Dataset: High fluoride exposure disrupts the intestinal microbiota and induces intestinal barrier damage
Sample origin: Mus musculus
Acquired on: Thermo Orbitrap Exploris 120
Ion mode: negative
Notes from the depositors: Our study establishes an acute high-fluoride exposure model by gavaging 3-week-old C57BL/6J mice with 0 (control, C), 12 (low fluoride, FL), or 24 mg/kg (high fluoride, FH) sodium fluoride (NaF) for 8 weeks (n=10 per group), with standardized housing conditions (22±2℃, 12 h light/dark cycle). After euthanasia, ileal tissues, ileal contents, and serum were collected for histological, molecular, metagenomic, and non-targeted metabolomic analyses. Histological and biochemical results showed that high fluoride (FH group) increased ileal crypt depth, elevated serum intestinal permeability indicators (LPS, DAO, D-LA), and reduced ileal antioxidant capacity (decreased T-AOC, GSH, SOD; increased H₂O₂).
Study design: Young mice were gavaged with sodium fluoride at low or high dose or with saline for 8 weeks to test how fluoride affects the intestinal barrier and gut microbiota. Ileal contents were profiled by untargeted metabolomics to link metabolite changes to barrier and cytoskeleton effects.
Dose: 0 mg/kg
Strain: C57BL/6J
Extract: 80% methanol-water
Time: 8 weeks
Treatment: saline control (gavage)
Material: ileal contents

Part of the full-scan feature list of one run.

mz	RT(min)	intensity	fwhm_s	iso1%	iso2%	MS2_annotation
500.2916	4.40	1.2e7	6	-	-
647.3421	4.40	8.7e6	2	37	-	C35H51O11-
494.3107	4.40	5.0e6	2	26	-
467.2643	4.41	6.4e6	3	28	-	C25H39O8-
421.2587	4.41	4.1e6	3	23	-	C24H37O6-
495.2229	4.42	6.1e6	2	29	7	C25H35O10-
922.5694	4.42	4.5e6	3	57	19
469.2798	4.43	2.1e7	3	28	6
570.3421	4.43	8.1e6	3	44	11
543.2621	4.43	4.5e6	5	37	-
487.2359	4.43	2.4e8	5	28	4
453.2847	4.43	3.4e7	3	28	5
407.2792	4.43	1.7e7	3	25	4
895.5227	4.43	7.1e6	3	66	20
500.7596	4.44	5.4e6	3	61	-
476.3008	4.44	5.0e6	3	36	-
528.2990	4.44	1.5e7	4	25	-
530.2856	4.44	4.9e6	6	-	-
556.3307	4.45	9.6e6	8	34	-
242.1756	4.45	3.8e6	2	19	-	C13H24NO3-
529.2827	4.46	1.5e7	6	-	-
568.3270	4.46	1.3e7	3	37	-	C33H46NO7-
381.1942	4.48	1.0e7	5	19	4
457.2619	4.48	2.1e7	4	30	4
329.2326	4.48	5.0e6	3	21	-
545.2780	4.49	1.2e7	4	30	-	C27H45O9S-
423.2742	4.51	1.1e7	2	26	4	C24H39O6-
464.3007	4.52	7.8e7	2	32	6
564.2262	4.53	5.0e6	3	33	8
365.0327	4.53	6.1e6	7	21	4
872.5878	4.53	4.3e6	2	61	23
904.5597	4.53	3.9e6	3	54	-
895.5230	4.54	7.4e6	2	53	21
453.2846	4.54	2.1e8	3	28	5
815.5663	4.54	2.7e7	2	52	15	C48H79O10-
407.2793	4.54	1.7e7	3	25	4	C24H39O5-
500.7598	4.54	1.4e7	3	53	-
507.2233	4.54	4.0e6	3	28	-
515.2671	4.55	1.4e7	5	28	-
100.9334	4.55	7.9e6	13	-	-
449.2538	4.56	4.3e6	2	27	-
647.3425	4.56	7.7e6	3	35	-	C35H51O11-
91.0035	4.58	5.2e6	16	4	-
906.5750	4.59	8.0e6	3	57	20
815.5661	4.59	4.0e6	2	55	-	C48H79O10-
134.8944	4.60	6.4e6	19	-	-
478.3165	4.61	5.2e6	4	31	-
538.3196	4.61	4.9e6	3	32	-
491.2641	4.63	6.9e6	2	30	5	C27H39O8-
393.2636	4.63	8.4e6	2	29	4
570.3424	4.64	2.1e7	2	36	8	C33H48NO7-
471.2416	4.64	4.0e6	6	29	-
499.7517	4.65	9.1e6	2	56	-
702.8873	4.65	5.2e6	1	78	-
902.5438	4.65	4.2e6	2	53	-
451.2690	4.66	2.9e8	3	29	-
405.2635	4.66	2.4e8	3	26	3
904.5593	4.66	5.6e7	3	58	-
441.2402	4.66	1.3e7	3	23	26
811.5341	4.66	2.5e8	2	52	-
90.1714	4.66	1.0e7	2	-	-
505.1888	4.66	6.2e6	3	38	-
90.2829	4.66	5.3e6	2	-	-
100.9334	4.67	1.5e7	7	-	-
90.3952	4.67	1.3e7	1	-	-
813.5488	4.67	3.4e8	2	50	-
90.5068	4.67	6.9e6	2	-	-
554.3149	4.67	1.4e7	6	-	-
849.5268	4.67	3.8e6	3	61	55
144.9231	4.68	1.1e7	17	-	-
704.9011	4.68	4.6e6	3	63	-
525.2154	4.68	7.6e6	3	34	11
816.0672	4.68	7.2e6	2	21	-
453.2846	4.69	3.2e8	3	28	5
407.2803	4.69	2.3e7	3	29	-
906.5731	4.69	3.2e7	4	52	16
500.7591	4.69	6.4e6	4	60	-
555.3187	4.69	4.8e6	6	-	-
498.2879	4.70	6.9e8	6	30	5
615.2473	4.70	5.4e6	7	33	-
595.2746	4.70	4.0e6	3	37	-
598.2135	4.71	1.2e7	5	42	13
296.6163	4.73	4.0e7	12	31	-
531.2986	4.73	2.3e7	7	29	6
288.6189	4.73	6.9e6	12	32	-
134.8943	4.74	7.0e6	12	-	-
253.1440	4.74	4.4e6	2	16	-	C14H21O4-
451.2690	4.75	7.6e7	3	27	-	C25H39O7-
100.9334	4.75	1.1e7	1	-	-
221.0812	4.76	9.2e6	3	14	-
645.3268	4.76	6.2e6	3	38	-	C35H49O11-
595.2747	4.77	6.9e6	2	36	7	C30H43O12-
413.1807	4.77	6.3e6	3	22	4	C20H29O9-
556.3305	4.79	1.8e7	6	33	7
463.3054	4.79	1.4e7	3	30	-	C27H43O6-
509.3109	4.79	1.1e7	3	31	-	C28H45O8-
554.3477	4.80	1.5e7	2	37	6
100.9334	4.80	1.3e7	3	-	-
525.2518	4.80	5.7e6	6	31	-
518.3477	4.82	2.2e7	2	33	-	C30H48NO6-
478.2624	4.83	6.0e6	5	32	-
631.3476	4.84	2.3e7	3	38	9	C35H51O10-
371.2065	4.85	3.0e7	2	21	3	C19H31O7-
437.2900	4.85	6.0e6	2	29	6	C25H41O6-
471.1320	4.85	4.2e6	2	33	10
552.3319	4.85	3.3e7	3	37	-	C33H46NO6-
91.0035	4.85	4.2e6	3	-	-
100.9334	4.86	1.2e7	4	-	-
451.2691	4.88	8.7e7	2	28	-	C25H39O7-
523.1996	4.88	7.8e6	2	40	-
813.5509	4.89	1.4e7	3	57	-
500.7597	4.89	6.9e6	4	60	-
91.0035	4.89	4.3e6	8	-	-
90.6189	4.90	2.1e7	1	-	-
525.2151	4.90	2.7e7	4	-	-
90.7306	4.90	1.7e7	1	-	-
445.2523	4.90	6.8e6	4	-	-
704.9028	4.90	5.0e6	3	101	-
815.5648	4.90	7.8e8	3	54	16
407.2791	4.90	2.3e8	4	28	4
90.6192	4.90	3.3e7	2	-	-
507.2046	4.90	2.4e7	3	37	9
115.9204	4.90	5.3e6	4	-	-
90.8422	4.90	5.0e6	2	-	-
470.2753	4.90	4.2e6	4	-	-
267.1596	4.90	3.9e6	3	-	-	C15H23O4-
453.2844	4.91	5.3e8	4	28	5
100.9334	4.91	2.8e7	3	-	-
443.2561	4.91	2.2e7	4	27	-
144.9231	4.91	1.9e7	9	-	-
851.5428	4.91	9.9e6	3	53	41	C48H80ClO10-
873.6083	4.92	1.4e7	2	60	18
526.2177	4.92	9.6e6	4	-	-
456.2933	4.92	3.9e6	3	-	-
465.3215	4.94	8.2e6	3	25	5
645.3269	4.95	5.4e6	3	38	-	C35H49O11-
799.5715	4.96	4.9e6	2	47	15
471.2414	4.96	4.8e6	11	28	5
296.6164	4.96	2.1e7	23	-	-
549.2700	4.97	4.1e6	3	30	7	C29H41O10-
437.2899	4.97	5.8e7	3	27	5	C25H41O6-
216.8534	4.97	5.4e6	61	-	-
391.2844	4.97	4.4e6	3	24	3
297.1180	4.98	5.9e6	24	-	-
524.2987	4.98	5.5e6	24	-	-	LPS 18:0, C24H48NO9P [M-H]-
288.6190	4.98	4.3e6	17	-	-
100.9334	4.99	1.4e7	3	-	-
625.3585	4.99	3.8e6	3	36	8	C33H53O11-
527.2676	5.00	1.6e7	7	31	-
520.3635	5.03	2.0e7	2	33	7
91.0035	5.03	3.8e6	3	-	-
371.2067	5.04	5.4e6	3	20	3	C19H31O7-
399.3220	5.04	4.6e6	2	21	-
631.3478	5.05	6.8e6	4	40	-	C35H51O10-
554.3476	5.06	5.5e7	3	37	8
529.2834	5.06	1.4e7	10	32	5
654.2730	5.06	5.9e6	3	49	14
435.2745	5.06	4.5e6	2	27	3	C25H39O6-
416.2910	5.06	4.1e6	2	23	-	C24H38N3O3-
91.0035	5.08	4.0e6	3	-	-
629.3322	5.09	1.5e7	3	39	-	C35H49O10-
440.2909	5.09	4.1e6	2	32	5	C26H38N3O3-
313.2378	5.09	2.6e7	2	21	2	C18H33O4-
435.3332	5.09	2.3e7	2	25	4	C24H43N4O3-
134.8944	5.09	7.0e6	10	-	-
483.3333	5.10	6.2e6	2	28	5
459.3332	5.11	1.5e7	2	27	4
359.2066	5.11	5.9e6	3	24	3	C18H31O7-
385.2220	5.13	1.2e8	3	22	3	C20H33O7-
485.1476	5.13	1.5e7	3	33	9
465.3216	5.13	8.8e6	3	29	5
771.4524	5.13	4.2e6	2	46	13
91.0035	5.13	4.0e6	2	-	-
437.2901	5.13	7.0e6	3	30	5	C25H41O6-
134.8944	5.14	8.2e6	4	-	-
463.3056	5.16	2.2e7	3	30	-	C27H43O6-
144.9232	5.18	1.3e7	9	-	-
134.8944	5.18	7.4e6	9	-	-
461.3489	5.20	4.2e6	2	25	-	C26H45N4O3-
381.1730	5.21	4.0e6	17	-	-
100.9334	5.22	1.9e7	13	-	-
660.1667	5.22	4.1e6	7	39	10
361.2222	5.26	1.4e7	3	18	3	C18H33O7-
144.9231	5.27	1.4e7	5	-	-
437.3489	5.27	7.1e6	2	28	4
144.9232	5.30	1.3e7	6	-	-
639.4103	5.30	4.1e6	3	39	9	C35H59O10-
134.8944	5.34	6.2e6	2	-	-
633.3635	5.37	4.0e6	3	38	-
398.2651	5.37	1.2e7	2	23	3	C20H36N3O5-
144.9231	5.39	1.3e7	1	-	-
629.3321	5.42	4.4e6	3	38	-
515.3049	5.42	4.7e6	11	30	-
437.2899	5.43	2.9e7	2	27	5	C25H41O6-
144.9231	5.44	1.4e7	2	-	-
144.9231	5.48	1.5e7	2	-	-
577.3736	5.50	9.7e6	3	35	9	C33H53O8-
437.2898	5.51	2.7e7	3	28	5	C25H41O6-
391.2842	5.51	1.8e7	3	25	4
144.9231	5.51	1.7e7	3	-	-
134.8944	5.51	7.7e6	10	-	-
115.9205	5.52	4.0e6	3	-	-
415.2804	5.55	5.1e6	3	23	4	C21H39N2O6-
311.2222	5.60	4.7e6	2	20	3	C18H31O4-
134.8944	5.61	6.6e6	9	-	-
269.1542	5.61	5.5e6	2	20	2	C18H21O2-
623.3792	5.61	4.0e6	3	35	9	C34H55O10-
144.9231	5.65	1.9e7	8	-	-
575.3581	5.66	5.6e6	2	38	-
540.3297	5.68	1.6e7	3	28	5
295.2272	5.69	7.3e6	2	18	2
488.2468	5.70	6.6e6	3	31	5	C27H38NO5S-
631.3478	5.71	4.9e6	3	38	9	C35H51O10-
429.2961	5.73	8.8e6	3	24	4	C22H41N2O6-
319.2272	5.74	6.4e6	3	21	2
455.2906	5.74	5.4e6	2	32	5
407.2905	5.77	2.2e7	2	25	4
507.2159	5.77	4.2e6	2	36	10
431.2905	5.78	1.5e7	2	27	5
134.8944	5.78	6.3e6	3	-	-
441.2751	5.78	3.9e6	2	30	28
297.2428	5.79	2.2e7	2	20	2
393.2748	5.80	2.5e7	2	23	4	C22H37N2O4-
493.2002	5.80	4.0e6	2	32	9
417.2749	5.81	1.2e7	2	25	4
134.8944	5.81	6.7e6	5	-	-
144.9231	5.85	2.5e7	12	-	-
144.9231	5.88	2.6e7	1	-	-
134.8944	5.88	6.6e6	1	-	-
453.2847	5.88	5.1e6	3	29	6	C25H41O7-
284.2226	5.89	4.6e6	2	16	-	C16H31NO3 [M-H]-
134.8944	5.91	6.5e6	2	-	-
414.2641	5.91	5.2e6	2	32	6
577.3737	5.93	6.2e6	2	35	-	C33H53O8-
144.9231	5.95	2.7e7	4	-	-
390.2639	5.95	1.6e7	2	24	4	C23H36NO4-
366.2639	5.96	3.6e7	3	23	3	C21H36NO4-
466.1893	5.96	7.1e6	3	34	8
579.3893	5.96	4.0e6	4	36	8	C33H55O8-
101.9335	5.97	4.2e6	8	-	-
144.9231	5.99	3.5e7	2	-	-
134.8944	5.99	2.0e7	3	-	-
197.8076	5.99	1.8e7	28	2	46
195.8106	5.99	1.4e7	27	2	1
101.9335	5.99	6.0e6	1	-	-
136.8914	6.00	6.9e6	3	-	-
577.3737	6.00	4.4e6	3	37	-	C33H53O8-
490.2954	6.01	1.2e7	2	33	6	C31H40NO4-
283.1698	6.01	6.8e6	2	23	2	C19H23O2-
145.9233	6.01	4.4e6	29	-	-
428.2797	6.01	9.3e6	2	27	4	C26H38NO4-
747.5643	6.01	4.5e6	57	43	13
115.9205	6.02	1.3e7	14	11	25
144.9231	6.02	4.1e7	3	-	-
134.8944	6.02	2.7e7	3	-	-
136.8914	6.02	8.0e6	2	-	-
101.9335	6.02	6.2e6	3	-	-
311.2009	6.04	2.2e7	2	24	2	C21H27O2-
144.9231	6.05	3.8e7	5	-	-
466.2948	6.06	2.6e7	2	33	6
404.2796	6.07	1.9e7	2	27	4	C24H38NO4-
384.2534	6.07	9.6e6	2	25	4
504.2049	6.07	5.2e6	2	35	10
442.2952	6.07	5.9e7	2	30	5	C27H40NO4-
542.2205	6.07	7.4e6	2	42	11
409.3062	6.07	4.8e6	3	27	6
380.2795	6.08	2.3e7	2	24	3	C22H38NO4-
480.2050	6.08	5.8e6	2	33	7
395.2906	6.11	5.8e6	2	23	4	C22H39N2O4-
392.2796	6.12	4.0e6	2	27	4	C23H38NO4-
360.2533	6.12	3.0e7	2	24	3
460.1787	6.12	4.0e6	2	33	8
144.9231	6.14	3.5e7	2	-	-
336.2536	6.15	5.5e7	2	22	2
436.1787	6.15	6.4e6	2	31	7
134.8944	6.15	1.4e7	3	-	-
144.9231	6.17	3.7e7	1	-	-
134.8944	6.19	1.3e7	3	-	-
480.3086	6.20	8.9e6	4	27	4
468.3111	6.21	7.3e6	2	32	6	C29H42NO4-
400.2849	6.21	3.9e6	2	31	4
144.9231	6.22	3.6e7	3	-	-
134.8944	6.24	1.7e7	3	-	-
406.2954	6.24	4.6e6	2	27	4	C24H40NO4-
374.2691	6.24	9.6e6	2	27	-	C23H36NO3-
134.8944	6.25	2.1e7	2	-	-
136.8915	6.25	6.9e6	2	-	-
144.9231	6.26	4.0e7	2	-	-
101.9335	6.27	6.7e6	15	-	-
450.1944	6.27	3.8e6	2	32	8
350.2691	6.27	2.3e7	2	22	3
368.2797	6.29	7.3e6	3	24	3	C21H38NO4-
568.3611	6.29	6.0e6	5	32	7
362.2690	6.30	7.3e6	2	24	2
144.9231	6.31	3.9e7	3	-	-
448.2847	6.31	1.3e7	2	33	6	C29H38NO3-
458.2724	6.34	7.5e6	2	31	3
134.8944	6.34	2.2e7	5	-	-
621.3998	6.34	9.3e6	3	36	9	C35H57O9-
424.2847	6.34	6.5e6	2	27	4
414.3003	6.35	7.1e6	2	31	4
144.9231	6.36	5.9e7	3	-	-
134.8943	6.36	2.5e7	2	-	-
136.8914	6.36	7.8e6	8	-	-
145.9233	6.36	6.7e6	13	-	-
132.9232	6.36	4.8e6	34	-	-
98.9390	6.36	4.2e6	8	-	-
401.1415	6.36	6.4e6	3	29	5
444.3109	6.38	1.2e7	2	29	4
144.9231	6.41	4.8e7	1	-	-
134.8943	6.41	1.8e7	1	-	-
426.3004	6.41	8.4e6	2	29	5	C27H41NO3 [M-H]-
325.2166	6.41	6.2e6	2	23	3	C22H29O2-
434.2724	6.42	1.8e7	2	29	3
534.1977	6.42	6.3e6	2	38	12
382.2953	6.43	6.2e6	2	25	4
144.9231	6.43	5.3e7	2	-	-
98.9390	6.43	3.8e6	1	-	-
621.4360	6.44	5.7e6	7	39	10	C36H61O8-
134.8944	6.45	1.9e7	2	-	-
410.2723	6.46	3.4e7	2	26	3	C23H40NO3S-
510.1977	6.46	1.2e7	2	36	9
351.2018	6.46	4.1e6	3	22	6
363.2018	6.47	7.1e6	2	22	7
134.8943	6.49	2.3e7	3	-	-
136.8914	6.49	7.5e6	3	-	-
271.2272	6.49	5.2e7	3	17	2	C16H31O3-
402.3003	6.50	2.4e7	2	25	4	C25H40NO3-
338.2693	6.50	1.0e7	3	22	2
502.2256	6.50	4.7e6	2	38	10
136.8914	6.51	7.5e6	1	-	-
474.3003	6.52	3.5e7	2	35	7	C31H40NO3-
574.2256	6.52	9.8e6	3	44	11
136.8914	6.53	9.1e6	1	-	-
400.2847	6.54	7.7e6	3	30	-
414.2770	6.55	5.1e6	2	27	29
117.9284	6.55	4.8e6	8	-	-
427.1571	6.56	8.2e7	2	34	6
378.3002	6.56	4.1e7	2	26	4
478.2256	6.56	1.9e7	2	35	8
540.2412	6.56	1.2e7	2	43	10
327.2322	6.56	7.6e6	2	25	2
425.1626	6.56	4.5e6	2	26	-
144.9231	6.56	9.8e7	3	-	-
134.8943	6.56	3.7e7	4	-	-
440.3160	6.56	2.5e7	2	32	6	C28H42NO3-
101.9335	6.56	1.6e7	5	4	1
136.8914	6.56	1.2e7	2	-	-
98.9390	6.56	7.3e6	4	-	-
135.8945	6.56	4.0e6	10	6	37
476.2924	6.56	4.0e6	2	38	33
450.3002	6.61	7.5e7	2	32	5	C29H40NO3-
550.2255	6.61	1.9e7	2	40	10
486.2769	6.61	4.0e6	3	35	33
901.6082	6.61	4.0e6	2	78	27	C58H81N2O6-
134.8944	6.62	2.0e7	1	-	-
436.2882	6.63	4.1e6	2	28	5	C25H42NO3S-
423.3259	6.64	3.9e6	5	32	6
134.8944	6.64	2.2e7	1	-	-
416.3159	6.66	3.2e7	3	28	4
462.2770	6.67	1.1e7	3	29	30
452.2925	6.67	4.8e6	3	29	29
516.2413	6.68	1.3e7	3	40	10
524.2311	6.68	4.2e6	3	33	-
144.9231	6.68	1.3e8	3	-	-
526.2254	6.68	8.3e7	3	41	9
853.6081	6.68	2.9e7	2	61	18	C54H81N2O6-
843.6239	6.68	1.2e7	2	60	20
426.3001	6.69	1.7e8	3	30	5	C27H40NO3-
327.2897	6.69	1.4e7	3	21	2	C20H39O3-
102.9318	6.69	5.3e6	5	-	-
403.1570	6.69	1.4e8	2	32	5
116.9283	6.69	7.2e7	3	-	-
145.9232	6.69	1.4e7	5	-	-
117.9284	6.69	8.2e6	3	8	-
401.1627	6.69	7.7e6	2	24	-
303.2323	6.69	5.8e6	3	20	-	FA 20:4, C20H32O2 [M-H]-
819.6239	6.70	4.3e6	1	62	17
144.9231	6.71	1.1e8	3	-	-
785.6395	6.71	3.8e6	2	51	16	C48H85N2O6-
392.3158	6.71	4.7e7	3	26	4
134.8943	6.71	3.4e7	4	-	-
492.2412	6.71	1.9e7	2	36	9
428.2925	6.71	1.0e7	2	25	37
136.8914	6.71	1.0e7	6	-	-
404.3159	6.72	4.9e6	3	27	-
491.3402	6.75	2.7e7	8	38	14
537.3458	6.75	7.7e6	8	42	15
144.9231	6.78	8.0e7	1	-	-
134.8943	6.78	2.7e7	1	-	-
145.9232	6.78	8.6e6	1	-	-
527.3172	6.79	7.5e6	5	39	47
144.9231	6.80	1.5e8	3	1	3
778.5669	6.80	1.9e7	4	44	14	C41H80NO12-
145.9232	6.80	1.6e7	8	10	-
98.9389	6.80	1.1e7	3	-	-
116.9283	6.81	1.4e8	5	-	-
115.9205	6.81	3.8e7	9	1	1
117.9284	6.81	1.6e7	3	7	-
377.1627	6.81	1.0e7	3	21	-
